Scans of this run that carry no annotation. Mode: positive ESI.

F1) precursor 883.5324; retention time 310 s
883.525 999
823.488 36
698.524 358
697.504 19
623.500 311
623.459 12
621.514 21
601.501 24
599.498 14
385.279 14
283.017 20

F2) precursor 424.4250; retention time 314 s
424.424 999
407.356 51
407.331 190
389.317 33
364.202 48
323.229 46
239.153 334
195.033 35
165.086 33
149.021 148
133.087 57
89.062 32
59.063 957

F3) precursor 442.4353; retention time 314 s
442.436 758
384.309 33
59.063 999

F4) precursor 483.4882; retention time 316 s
483.487 999
466.386 43
466.351 38
448.453 38
442.290 62
384.381 665
284.177 186
283.191 50
283.173 136
270.279 83
195.039 120
177.111 67
133.086 68
100.112 921
89.058 33
83.088 83
59.064 45

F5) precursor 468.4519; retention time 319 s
468.446 999
451.391 39
451.370 135
433.399 57
381.313 210
380.393 89
283.185 46
283.169 161
177.114 24
151.097 34
133.086 52
59.063 700

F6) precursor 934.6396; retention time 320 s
934.636 999
917.608 17
899.599 27
861.547 58
843.537 34
805.487 144
787.474 47
749.423 413
731.414 184
693.362 273
675.350 117
639.424 53
637.300 192
619.288 77
583.360 54
581.237 130
563.225 60
527.299 218
471.238 126
415.175 98

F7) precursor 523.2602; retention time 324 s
523.260 999
517.318 19
405.318 41
315.022 31
283.145 14
253.130 20
253.115 20
215.085 86
195.040 22
159.081 453
159.021 123
147.081 22
145.067 36
144.057 42
141.068 15
131.088 57
129.074 16
117.070 20
107.051 56

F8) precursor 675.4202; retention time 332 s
675.422 999
673.303 19
657.551 23
657.531 13
577.501 15
495.474 14
264.274 11
184.073 282

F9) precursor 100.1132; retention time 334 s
100.114 497
83.088 710
55.057 999
53.041 37

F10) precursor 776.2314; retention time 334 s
776.231 999
741.198 200
591.526 90
590.522 44
589.505 15
519.144 47
503.107 133
445.119 234
429.090 189
415.032 24
389.108 26
371.100 418
355.069 440
341.018 169
326.973 20
299.058 16
297.085 67
281.051 190
267.001 74
223.062 66
221.086 14
207.032 23
184.074 25

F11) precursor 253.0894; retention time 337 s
253.090 98
195.037 999
134.979 57
116.969 774
114.952 33
88.938 30
59.063 376

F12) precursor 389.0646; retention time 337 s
389.065 62
371.054 187
195.036 999
134.979 43
116.969 282

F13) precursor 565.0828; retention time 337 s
565.083 116
371.056 999
329.009 138
310.997 55
268.955 36
195.036 295

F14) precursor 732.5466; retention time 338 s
732.555 999
619.047 9
591.505 26
553.518 127
538.488 14
535.509 121
505.317 8
339.303 8
313.272 32
285.245 77
185.077 13
184.074 217
57.072 7

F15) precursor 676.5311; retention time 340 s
676.529 999
659.481 28
659.456 22
658.523 26
616.182 25
561.493 73
561.467 13
550.510 21
550.483 91
533.508 20
405.258 36
282.279 385
254.248 101
195.035 40
185.079 28
184.075 229

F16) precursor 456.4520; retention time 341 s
456.456 999
439.373 286
438.389 63
421.435 280
421.258 62
398.340 121
368.299 145
358.949 197
356.967 115
352.070 100
344.948 253
310.033 80
294.001 52
292.024 259
262.167 98
232.999 46
232.985 301
211.887 44
154.118 38
149.024 83
117.071 82
59.063 881

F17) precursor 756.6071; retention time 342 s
756.607 999
739.504 22
738.615 40
724.526 43
698.559 131
698.471 50
697.468 92
680.538 236
615.475 29
576.551 24
573.488 106
536.496 51
518.492 155
500.475 27
280.273 40
262.251 35
195.001 31
186.081 36
185.075 105
184.073 399
124.998 18
59.063 62

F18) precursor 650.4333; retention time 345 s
650.434 999
633.473 81
551.344 25
551.326 8
495.259 70
439.209 7
398.323 21
351.232 69
195.038 24
184.077 21
184.070 21
161.098 18
100.113 155

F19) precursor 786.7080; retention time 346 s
601.519 999
402.373 41
385.347 116
367.336 166

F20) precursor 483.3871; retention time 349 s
483.387 999
427.359 29
409.352 127
327.277 17
311.313 18
284.183 14
283.181 16
199.122 16
199.113 53
117.038 271
115.024 11
100.114 9
99.026 30

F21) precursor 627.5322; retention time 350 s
627.533 999
625.529 14
609.464 88
497.413 184
420.382 27
403.360 6
395.316 11
378.375 8
341.306 146
269.228 8
203.179 13
149.074 10
133.101 6
119.086 6

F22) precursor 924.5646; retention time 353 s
924.564 266
730.536 999
627.534 32
184.074 105

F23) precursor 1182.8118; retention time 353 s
789.543 581
788.541 999
604.536 399
603.533 828

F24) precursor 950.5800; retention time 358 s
950.577 281
756.550 999
184.073 103

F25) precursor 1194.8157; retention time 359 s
1194.831 32
814.562 52
813.549 330
812.539 541
789.544 481
788.540 999
703.581 30
647.499 35
628.535 235
627.534 358
604.536 372
603.531 821

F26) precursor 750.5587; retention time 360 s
750.558 999
733.520 10
692.533 7
692.504 29
624.502 28
609.484 228
577.510 7
493.274 7
184.073 162

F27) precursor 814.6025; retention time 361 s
756.552 344
629.545 999
628.536 73
627.533 56
184.073 71

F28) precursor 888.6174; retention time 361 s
870.620 60
854.588 209
830.567 999
828.487 83
790.663 35
789.551 49
774.636 130
772.637 45
756.624 307
755.612 33
754.607 76
703.563 887
652.532 31
628.541 70
604.541 62
592.574 33
576.566 47
574.550 30
546.524 46
184.073 101

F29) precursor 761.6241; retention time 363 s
703.575 999
620.531 33
576.507 44
185.077 48
184.073 573

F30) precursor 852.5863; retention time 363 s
852.578 575
772.630 221
754.618 999
667.566 172
653.545 45
592.562 221
574.554 224
264.270 85

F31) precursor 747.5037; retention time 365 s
729.532 66
606.494 72
562.525 153
507.287 45
409.254 46
408.249 65
386.276 88
385.275 52
362.276 45
361.273 39
340.293 999
339.290 889
312.263 47
311.275 192
310.273 168
265.258 43
184.073 350

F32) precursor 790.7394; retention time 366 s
649.515 57
605.542 999
604.538 167
603.534 139
404.389 276
369.352 855

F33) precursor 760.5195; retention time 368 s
760.514 74
743.584 269
725.572 405
603.535 93
581.545 35
575.501 113
563.523 132
545.510 93
339.289 34
262.251 38
184.073 999

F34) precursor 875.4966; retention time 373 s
875.496 999
788.567 27
778.614 46
707.540 115
690.651 101
615.562 26
195.036 810
116.970 46

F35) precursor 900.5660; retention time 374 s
900.562 300
732.548 37
706.537 999
184.074 128

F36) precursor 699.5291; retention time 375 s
682.474 999
548.401 41
120.089 58
119.086 194

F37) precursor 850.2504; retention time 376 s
850.248 999
815.209 118
799.187 17
791.575 14
790.504 13
790.456 14
655.595 15
655.560 30
577.140 12
577.121 25
519.154 17
503.109 61
445.120 180
429.089 154
415.039 14
371.103 284
355.070 376
341.019 96
297.083 30
281.052 83
267.001 52
223.062 33
221.086 16
207.033 12

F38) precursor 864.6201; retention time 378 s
864.617 174
806.569 999
679.565 39
184.074 123

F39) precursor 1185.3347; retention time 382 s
791.561 111
790.558 999
606.554 101
605.549 737

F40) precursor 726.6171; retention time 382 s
708.577 999
564.535 80
546.525 537
530.529 31
528.514 170
280.264 46
264.269 34
262.254 375
250.253 32

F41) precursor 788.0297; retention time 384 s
623.499 58
603.535 999
184.073 186

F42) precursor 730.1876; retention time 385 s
712.575 122
711.579 36
604.537 36
532.498 47
308.296 85
185.078 91
184.074 999

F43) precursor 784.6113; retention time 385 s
782.062 69
186.079 140
185.077 356
184.074 999
125.000 33

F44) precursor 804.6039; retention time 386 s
745.477 149
621.485 140
605.551 999
184.074 40

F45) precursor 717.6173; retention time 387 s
576.506 999
575.504 108
184.074 449

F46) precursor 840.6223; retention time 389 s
782.568 999
699.532 393
655.564 850
184.073 115

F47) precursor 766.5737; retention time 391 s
625.516 999
339.290 138

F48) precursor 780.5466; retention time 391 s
780.551 999
778.045 8
759.568 16
758.565 18
722.560 20
721.478 154
625.519 9
605.549 52
597.484 125
575.505 32
184.074 22
146.982 18

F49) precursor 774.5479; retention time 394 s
774.556 999
716.556 20
633.521 67
589.553 64
506.287 26
436.282 42
388.259 76
387.290 152
339.289 616
338.306 121
184.073 27

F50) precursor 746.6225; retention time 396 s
744.172 96
728.592 373
605.542 77
584.558 46
567.497 122
566.542 126
565.537 39
549.487 391
548.531 95
547.525 33
339.290 67
313.275 174
311.258 140
285.243 61
265.271 46
264.268 41
184.074 999
125.000 54

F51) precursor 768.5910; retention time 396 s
709.473 34
627.524 999
626.520 150
625.517 95
340.292 54
339.289 38
184.072 41

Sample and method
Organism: Mus musculus
Genotype: wild type
Strain: BKS (C57BLKS/J)
Time: 36 weeks of age
Method: QTOF positive mode
Treatment: high-fat diet (54% kcal lard)
Material: sciatic nerve
Study: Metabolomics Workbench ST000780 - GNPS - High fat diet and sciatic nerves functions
